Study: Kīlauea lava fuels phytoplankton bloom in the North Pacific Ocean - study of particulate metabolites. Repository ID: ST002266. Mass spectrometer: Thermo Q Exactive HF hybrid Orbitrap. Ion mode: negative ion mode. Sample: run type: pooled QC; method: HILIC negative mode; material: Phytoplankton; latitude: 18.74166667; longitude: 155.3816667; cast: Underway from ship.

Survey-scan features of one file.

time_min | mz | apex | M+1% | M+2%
12.82 | 61.0359 | 1.3e5 | - | -
12.82 | 212.8345 | 6.5e4 | - | -
12.83 | 60.8695 | 2.9e5 | - | -
12.83 | 94.9560 | 5.4e4 | - | -
12.85 | 184.0070 | 7.4e4 | - | -
12.85 | 211.2818 | 6.0e4 | - | -
12.87 | 60.9671 | 2.3e5 | - | -
12.87 | 210.0593 | 1.6e5 | - | -
12.88 | 133.9842 | 1.5e5 | - | -
12.88 | 166.9272 | 7.9e4 | - | -
12.90 | 60.9740 | 1.2e5 | - | -
12.93 | 98.0237 | 9.2e4 | - | -
12.93 | 63.9996 | 8.6e4 | - | -
12.94 | 111.0189 | 8.1e4 | - | -
12.96 | 214.0806 | 2.4e5 | - | -
12.96 | 102.0266 | 1.2e5 | - | -
12.96 | 560.8771 | 6.5e4 | - | -
12.98 | 147.0291 | 1.6e5 | - | -
12.98 | 120.0372 | 9.3e4 | - | -
12.99 | 141.0007 | 1.6e5 | - | -
12.99 | 188.9540 | 8.4e4 | - | -
12.99 | 212.8725 | 6.2e4 | - | -
13.01 | 75.9934 | 2.8e5 | - | -
13.01 | 172.9763 | 6.0e4 | - | -
13.02 | 323.0293 | 1.9e5 | - | -
13.02 | 606.0757 | 1.1e5 | - | -
13.02 | 283.6298 | 8.4e4 | - | -
13.04 | 114.9352 | 3.1e5 | - | -
13.04 | 227.7463 | 1.2e5 | - | -
13.04 | 306.9000 | 7.8e4 | - | -
13.05 | 214.8326 | 8.7e4 | - | -
13.08 | 61.1147 | 3.2e5 | - | -
13.13 | 421.0762 | 2.2e5 | - | -
13.13 | 264.9433 | 1.1e5 | - | -
13.13 | 63.9996 | 8.5e4 | - | -
13.13 | 199.1699 | 7.9e4 | - | -
13.15 | 107.0492 | 7.9e4 | - | -
13.15 | 314.8818 | 7.4e4 | - | -
13.16 | 60.9738 | 9.9e4 | - | -
13.16 | 134.9597 | 9.2e4 | - | -
13.16 | 148.1125 | 5.5e4 | - | -
13.18 | 114.9351 | 3.2e5 | - | -
13.18 | 152.0346 | 9.0e4 | - | -
13.18 | 214.9335 | 5.8e4 | - | -
13.19 | 145.0135 | 2.0e5 | - | -
13.19 | 171.1385 | 9.2e4 | - | -
13.21 | 101.0233 | 2.4e5 | - | -
13.21 | 61.0041 | 1.2e5 | - | -
13.21 | 351.0415 | 7.5e4 | - | -
13.22 | 61.1146 | 3.5e5 | - | -
13.22 | 84.0080 | 8.0e4 | - | -
13.22 | 60.8720 | 7.8e4 | - | -
13.24 | 117.9277 | 2.1e5 | - | -
13.24 | 61.0091 | 9.8e4 | - | -
13.24 | 234.9472 | 7.3e4 | - | -
13.27 | 87.0076 | 1.0e5 | - | -
13.27 | 233.1547 | 6.5e4 | - | -
13.29 | 161.0449 | 2.0e5 | - | -
13.30 | 76.9902 | 3.4e5 | - | -
13.30 | 160.9786 | 9.3e4 | - | -
13.30 | 94.9560 | 8.0e4 | - | -
13.30 | 146.0451 | 7.4e4 | - | -
13.32 | 114.9352 | 3.2e5 | - | -
13.32 | 227.7466 | 1.2e5 | - | -
13.32 | 219.0360 | 1.1e5 | - | -
13.32 | 155.9997 | 8.0e4 | - | -
13.33 | 83.0239 | 3.1e5 | - | -
13.33 | 61.0271 | 1.8e5 | - | -
13.33 | 227.7500 | 1.3e5 | - | -
13.33 | 60.9743 | 1.2e5 | - | -
13.35 | 121.0435 | 5.5e4 | - | -
13.38 | 60.9670 | 2.2e5 | - | -
13.40 | 190.9745 | 2.4e5 | - | -
13.40 | 133.0173 | 9.9e4 | - | -
13.41 | 98.9656 | 2.2e5 | - | -
13.41 | 129.0548 | 8.4e4 | - | -
13.41 | 111.0190 | 8.1e4 | - | -
13.43 | 96.9764 | 9.8e4 | - | -
13.46 | 283.8803 | 9.5e4 | - | -
13.46 | 61.0108 | 9.5e4 | - | -
13.46 | 314.8824 | 7.4e4 | - | -
13.47 | 334.8646 | 8.8e4 | - | -
13.49 | 60.8695 | 3.4e5 | - | -
13.49 | 137.9397 | 1.0e5 | - | -
13.49 | 154.9466 | 8.1e4 | - | -
13.51 | 103.0026 | 2.2e5 | - | -
13.51 | 133.0169 | 9.4e4 | - | -
13.52 | 103.9979 | 1.9e5 | - | -
13.54 | 114.9352 | 3.2e5 | - | -
13.55 | 109.0397 | 1.0e5 | - | -
13.55 | 271.9011 | 9.2e4 | - | -
13.55 | 61.0092 | 9.2e4 | - | -
13.57 | 60.9568 | 2.0e5 | - | -
13.57 | 134.9597 | 7.9e4 | - | -
13.57 | 129.0548 | 6.5e4 | - | -
13.58 | 71.0126 | 9.0e4 | - | -
13.58 | 178.8147 | 7.5e4 | - | -
13.60 | 117.0184 | 1.2e5 | - | -
13.62 | 114.9352 | 3.3e5 | - | -
13.62 | 214.0800 | 2.7e5 | - | -
13.62 | 191.9754 | 1.0e5 | - | -
13.62 | 187.9304 | 9.3e4 | - | -
13.63 | 227.7498 | 1.1e5 | - | -
13.63 | 148.1124 | 9.5e4 | - | -
13.63 | 98.0237 | 8.9e4 | - | -
13.65 | 214.0814 | 2.0e5 | - | -
13.66 | 89.0233 | 9.7e4 | - | -
13.68 | 115.0027 | 1.6e5 | - | -
13.68 | 103.0390 | 8.7e4 | - | -
13.68 | 160.9787 | 7.2e4 | - | -
13.69 | 109.0397 | 1.2e5 | - | -
13.69 | 96.9764 | 1.1e5 | - | -
13.69 | 61.0096 | 9.3e4 | - | -
13.69 | 211.2816 | 7.0e4 | - | -
13.71 | 127.8964 | 1.9e5 | - | -
13.71 | 152.0346 | 1.3e5 | - | -
13.71 | 92.0495 | 1.3e5 | - | -
13.71 | 117.0911 | 9.1e4 | - | -
13.71 | 114.9007 | 8.5e4 | - | -
13.72 | 283.8804 | 1.3e5 | - | -
13.72 | 117.0396 | 5.7e4 | - | -
13.74 | 98.9657 | 2.0e5 | - | -
13.74 | 60.9573 | 1.4e5 | - | -
13.76 | 129.0912 | 1.2e5 | - | -
13.76 | 96.9591 | 6.8e4 | - | -
13.77 | 198.9676 | 9.8e4 | - | -
13.82 | 283.6375 | 9.1e4 | - | -
13.82 | 214.9334 | 6.4e4 | - | -
13.83 | 184.9375 | 6.2e4 | - | -
13.85 | 214.0805 | 2.0e5 | - | -
13.85 | 134.9810 | 1.6e5 | - | -
13.86 | 61.0268 | 1.6e5 | - | -
13.86 | 103.0390 | 8.7e4 | - | -
13.86 | 155.9997 | 8.0e4 | - | -
13.86 | 275.8918 | 7.6e4 | - | -
13.88 | 107.0353 | 3.5e5 | - | -
13.88 | 83.0240 | 2.9e5 | - | -
13.88 | 89.0233 | 8.4e4 | - | -
13.88 | 151.0394 | 6.1e4 | - | -
13.90 | 190.9184 | 1.8e5 | - | -
13.90 | 223.7982 | 7.2e4 | - | -
13.91 | 295.0675 | 2.0e5 | - | -
13.91 | 220.9167 | 4.9e4 | - | -
13.93 | 61.0269 | 2.0e5 | - | -
13.93 | 60.9475 | 9.7e4 | - | -
13.93 | 198.9677 | 9.3e4 | - | -
13.93 | 152.0346 | 8.8e4 | - | -
13.94 | 94.9631 | 1.2e5 | - | -
13.94 | 154.9467 | 8.8e4 | - | -
13.96 | 114.9353 | 3.3e5 | - | -
13.96 | 107.0493 | 9.6e4 | - | -
13.96 | 665.2170 | 9.6e4 | - | -
13.96 | 84.0080 | 7.5e4 | - | -
13.97 | 158.0076 | 1.6e5 | - | -
13.97 | 208.9497 | 1.4e5 | - | -
13.97 | 272.9247 | 1.2e5 | - | -
13.97 | 88.0029 | 5.6e4 | - | -
13.99 | 279.8899 | 7.9e4 | - | -
13.99 | 334.8645 | 7.0e4 | - | -
13.99 | 234.9475 | 6.5e4 | - | -
13.99 | 117.0397 | 6.3e4 | - | -
14.01 | 150.9587 | 1.1e5 | - | -
14.01 | 96.9764 | 9.4e4 | - | -
14.01 | 250.8943 | 6.0e4 | - | -
14.02 | 214.0805 | 2.3e5 | - | -
14.02 | 156.9425 | 1.3e5 | - | -
14.02 | 129.0548 | 8.8e4 | - | -
14.02 | 211.2819 | 6.8e4 | - | -
14.04 | 214.8326 | 1.5e5 | - | -
14.04 | 149.9619 | 1.2e5 | - | -
14.07 | 306.9002 | 7.3e4 | - | -
14.07 | 111.0189 | 6.6e4 | - | -
14.07 | 184.0068 | 5.6e4 | - | -
14.08 | 134.9598 | 7.7e4 | - | -
14.10 | 60.9665 | 3.1e5 | - | -
14.11 | 222.9299 | 2.9e5 | - | -
14.11 | 133.0174 | 9.6e4 | - | -
14.13 | 60.9568 | 2.1e5 | - | -
14.13 | 61.0093 | 1.3e5 | - | -
14.13 | 334.8643 | 1.1e5 | - | -
14.13 | 115.0027 | 5.9e4 | - | -
14.15 | 102.9876 | 3.1e5 | - | -
14.15 | 106.0400 | 1.9e5 | - | -
14.15 | 176.9563 | 1.1e5 | - | -
14.15 | 172.9763 | 1.0e5 | - | -
14.16 | 84.0079 | 6.9e4 | - | -
14.18 | 60.9672 | 2.9e5 | - | -
14.18 | 262.9021 | 6.1e4 | - | -
14.19 | 61.0271 | 2.1e5 | - | -
14.21 | 60.9734 | 9.7e4 | - | -
14.21 | 160.9785 | 7.7e4 | - | -
14.21 | 214.9333 | 6.4e4 | - | -
14.26 | 234.9473 | 6.6e4 | - | -
14.27 | 118.9653 | 1.8e5 | - | -
14.29 | 60.9741 | 1.1e5 | - | -
14.29 | 87.0076 | 6.3e4 | - | -
14.30 | 156.9425 | 1.2e5 | - | -
14.32 | 192.9720 | 1.1e5 | - | -
14.33 | 214.0795 | 1.7e5 | - | -
14.33 | 250.8946 | 8.3e4 | - | -
14.33 | 199.1700 | 6.9e4 | - | -
14.33 | 134.9597 | 6.7e4 | - | -
14.35 | 174.9406 | 1.8e5 | - | -
14.35 | 105.9349 | 1.5e5 | - | -
14.35 | 117.0397 | 8.6e4 | - | -
14.35 | 89.0233 | 7.9e4 | - | -
14.35 | 155.9996 | 7.0e4 | - | -
14.35 | 211.2818 | 6.1e4 | - | -
14.35 | 115.0026 | 5.9e4 | - | -
14.36 | 75.9934 | 2.9e5 | - | -
14.36 | 60.9569 | 2.4e5 | - | -
14.36 | 164.9388 | 1.6e5 | - | -
14.36 | 140.9647 | 1.1e5 | - | -
14.36 | 151.0394 | 5.1e4 | - | -
14.38 | 223.0458 | 3.2e5 | - | -
14.38 | 160.9785 | 5.9e4 | - | -
14.38 | 269.9020 | 5.6e4 | - | -
14.40 | 207.9530 | 1.2e5 | - | -
14.41 | 132.0558 | 2.1e5 | - | -
14.41 | 314.8820 | 1.1e5 | - | -
14.41 | 109.0397 | 1.0e5 | - | -
14.41 | 99.9247 | 9.2e4 | - | -
14.41 | 60.9736 | 9.0e4 | - | -
14.41 | 176.8428 | 5.2e4 | - | -
14.43 | 259.0229 | 1.3e5 | - | -
14.47 | 149.0083 | 2.5e5 | - | -
14.49 | 196.8851 | 3.2e5 | - | -
14.49 | 60.9672 | 3.1e5 | - | -
14.50 | 164.9345 | 3.6e5 | - | -
14.50 | 157.1227 | 3.0e5 | - | -
14.50 | 214.0812 | 2.6e5 | - | -
14.55 | 180.9121 | 2.0e5 | - | -
14.57 | 195.6297 | 3.1e5 | - | -
14.57 | 331.8421 | 2.9e5 | - | -
14.60 | 217.8974 | 3.6e5 | - | -
14.61 | 214.0803 | 3.2e5 | - | -
14.61 | 334.8354 | 3.1e5 | - | -
14.63 | 227.7487 | 3.0e5 | - | -
14.64 | 317.8612 | 3.1e5 | - | -
14.69 | 96.9229 | 3.4e5 | - | -
14.71 | 213.0729 | 3.2e5 | - | -
14.71 | 194.2283 | 2.5e5 | - | -
14.74 | 532.7693 | 3.2e5 | - | -
14.75 | 143.1070 | 2.4e5 | - | -
14.77 | 97.0472 | 3.4e5 | - | -
14.78 | 60.9567 | 2.5e5 | - | -
14.80 | 60.9475 | 2.0e5 | - | -
14.82 | 61.0269 | 2.4e5 | - | -
14.85 | 278.8805 | 2.1e5 | - | -
14.85 | 88.0028 | 1.7e5 | - | -
14.86 | 180.9121 | 3.2e5 | - | -
14.88 | 117.0184 | 2.9e5 | - | -
14.88 | 262.9028 | 2.8e5 | - | -
14.89 | 97.0302 | 1.3e5 | - | -
14.91 | 256.2366 | 1.8e5 | - | -
14.92 | 125.8990 | 3.5e5 | - | -
14.92 | 157.1227 | 3.3e5 | - | -
14.92 | 154.9128 | 1.5e5 | - | -
14.94 | 138.9840 | 3.2e5 | - | -
14.94 | 127.8964 | 1.4e5 | - | -
14.96 | 96.9950 | 1.6e5 | - | -
14.97 | 164.9344 | 3.5e5 | - | -
14.97 | 60.9664 | 1.9e5 | - | -
14.97 | 317.8613 | 1.4e5 | - | -
15.00 | 60.9672 | 3.6e5 | - | -
15.00 | 60.8695 | 3.3e5 | - | -
15.04 | 227.7453 | 1.9e5 | - | -
15.04 | 112.9846 | 1.7e5 | - | -
15.04 | 564.7246 | 1.3e5 | - | -
15.05 | 179.8822 | 1.6e5 | - | -
15.05 | 249.9705 | 1.6e5 | - | -
15.07 | 259.8398 | 3.6e5 | - | -
15.07 | 158.0077 | 1.9e5 | - | -
15.07 | 434.8149 | 1.7e5 | - | -
15.07 | 212.8344 | 1.0e5 | - | -
15.09 | 61.0093 | 1.4e5 | - | -
15.10 | 92.0495 | 1.8e5 | - | -
15.12 | 87.0077 | 9.1e4 | - | -
15.14 | 109.0398 | 1.5e5 | - | -
15.15 | 346.8724 | 3.3e5 | - | -
15.15 | 215.0741 | 3.3e5 | - | -
15.17 | 60.9475 | 2.1e5 | - | -
15.17 | 334.8369 | 1.6e5 | - | -
15.18 | 341.8271 | 1.8e5 | - | -
15.18 | 283.6375 | 1.1e5 | - | -
15.18 | 442.7903 | 8.9e4 | - | -
15.20 | 256.8772 | 1.3e5 | - | -
15.20 | 325.8498 | 1.1e5 | - | -
15.20 | 199.1700 | 1.0e5 | - | -
15.20 | 217.8976 | 6.3e4 | - | -
15.21 | 157.0151 | 2.5e5 | - | -
15.21 | 212.8725 | 6.4e4 | - | -
15.23 | 210.0593 | 1.9e5 | - | -
15.23 | 333.8386 | 1.7e5 | - | -
15.24 | 214.8326 | 1.2e5 | - | -
15.24 | 434.8007 | 1.1e5 | - | -
15.24 | 129.0548 | 7.9e4 | - | -
15.24 | 402.7947 | 7.5e4 | - | -
15.24 | 107.0492 | 7.3e4 | - | -
15.26 | 352.8120 | 2.6e5 | 23 | -
15.26 | 149.0083 | 2.5e5 | - | -
15.26 | 61.0053 | 1.3e5 | - | -
15.26 | 292.8436 | 1.1e5 | - | -
15.28 | 336.8346 | 1.4e5 | - | -
15.30 | 61.0270 | 1.8e5 | - | -
15.31 | 210.9721 | 1.4e5 | - | -
15.33 | 212.8345 | 8.2e4 | - | -
15.33 | 148.1124 | 7.8e4 | - | -
15.34 | 237.1247 | 1.7e5 | - | -
15.34 | 393.8074 | 1.2e5 | - | -
15.34 | 461.7686 | 8.8e4 | - | -
15.36 | 145.0511 | 2.6e5 | - | -
15.36 | 132.0557 | 2.4e5 | - | -
15.36 | 92.0243 | 1.2e5 | - | -
15.36 | 84.0079 | 5.5e4 | - | -
15.37 | 125.8991 | 3.3e5 | - | -
15.37 | 87.0077 | 1.1e5 | - | -
15.41 | 109.0397 | 3.3e5 | - | -
15.41 | 252.9151 | 2.4e5 | - | -
15.41 | 197.8850 | 1.2e5 | - | -
15.42 | 60.9672 | 3.0e5 | - | -
15.42 | 218.9443 | 1.6e5 | - | -
15.42 | 394.8058 | 8.0e4 | - | -
15.42 | 338.8319 | 7.5e4 | - | -
15.44 | 272.8549 | 2.0e5 | - | -
15.48 | 284.8547 | 1.2e5 | - | -
15.50 | 60.9663 | 2.2e5 | - | -
15.50 | 368.7895 | 7.2e4 | - | -
15.52 | 288.8324 | 9.7e4 | - | -
15.53 | 344.8231 | 8.3e4 | - | -
15.53 | 315.8659 | 6.5e4 | - | -
15.55 | 235.8706 | 1.4e5 | - | -
15.55 | 254.8569 | 8.3e4 | - | -
15.56 | 320.8281 | 1.8e5 | - | -
15.56 | 322.8301 | 6.9e4 | - | -
15.58 | 60.8695 | 2.6e5 | - | -
15.58 | 129.0547 | 8.7e4 | - | -
15.58 | 88.0029 | 8.2e4 | - | -
15.59 | 210.9081 | 2.2e5 | - | -
15.59 | 314.8296 | 1.5e5 | - | -
15.61 | 318.8273 | 1.3e5 | - | -
15.61 | 317.8285 | 1.2e5 | - | -
15.63 | 60.9568 | 2.2e5 | - | -
15.63 | 60.9475 | 1.8e5 | - | -
15.63 | 316.8908 | 1.1e5 | - | -
15.63 | 60.9739 | 1.1e5 | - | -
15.64 | 195.9056 | 2.3e5 | - | -
15.64 | 272.8839 | 2.0e5 | - | -
15.64 | 216.8536 | 9.7e4 | - | -
15.66 | 60.9791 | 1.1e5 | - | -
15.66 | 117.0911 | 6.3e4 | - | -
15.69 | 85.0284 | 9.6e4 | - | -
15.70 | 80.9157 | 3.0e5 | - | -
15.70 | 107.0492 | 7.5e4 | - | -
15.70 | 184.0069 | 6.4e4 | - | -
15.72 | 61.0094 | 1.1e5 | - | -
15.72 | 103.0390 | 7.7e4 | - | -
15.74 | 143.9148 | 2.5e5 | - | -
15.74 | 134.8938 | 2.2e5 | - | -
15.74 | 61.0270 | 2.0e5 | - | -
15.74 | 284.2683 | 1.1e5 | - | -
15.74 | 61.0041 | 1.1e5 | - | -
15.74 | 252.9214 | 8.7e4 | - | -
15.75 | 133.9843 | 7.1e4 | - | -
15.77 | 199.1700 | 8.6e4 | - | -
15.80 | 60.9672 | 3.4e5 | - | -
15.80 | 192.9106 | 1.3e5 | - | -
15.80 | 235.8711 | 5.2e4 | - | -
15.82 | 87.0076 | 8.1e4 | - | -
15.83 | 60.9662 | 2.6e5 | - | -
15.83 | 160.8920 | 2.2e5 | - | -
15.85 | 242.8732 | 3.6e5 | - | -
15.85 | 162.8928 | 3.3e5 | - | -
15.85 | 159.8932 | 1.8e5 | - | -
15.85 | 241.8703 | 6.5e4 | - | -
15.86 | 156.8942 | 2.1e5 | - | -
15.86 | 84.0079 | 7.1e4 | - | -
15.88 | 176.9563 | 1.1e5 | - | -
15.90 | 268.8991 | 1.7e5 | - | -
15.90 | 85.0284 | 1.1e5 | - | -
15.91 | 133.0174 | 7.2e4 | - | -
15.93 | 164.8949 | 1.3e5 | - | -
15.94 | 106.0399 | 3.0e5 | - | -
15.94 | 161.8934 | 1.4e5 | - | -
15.94 | 330.8435 | 7.5e4 | - | -
15.99 | 103.0390 | 7.8e4 | - | -
16.01 | 61.1146 | 3.5e5 | - | -
16.01 | 158.8925 | 1.4e5 | - | -
16.01 | 60.9744 | 8.5e4 | - | -
16.01 | 196.9034 | 7.5e4 | - | -
16.02 | 60.8703 | 3.4e5 | - | -
16.07 | 96.9764 | 4.8e4 | - | -
16.09 | 60.9475 | 1.6e5 | - | -
16.09 | 226.8855 | 1.0e5 | - | -
16.09 | 133.0174 | 1.0e5 | - | -
16.12 | 194.9304 | 1.5e5 | - | -
16.12 | 61.0359 | 1.2e5 | - | -
16.13 | 107.0492 | 7.4e4 | - | -
16.13 | 87.0076 | 5.5e4 | - | -
16.15 | 60.9785 | 1.2e5 | - | -
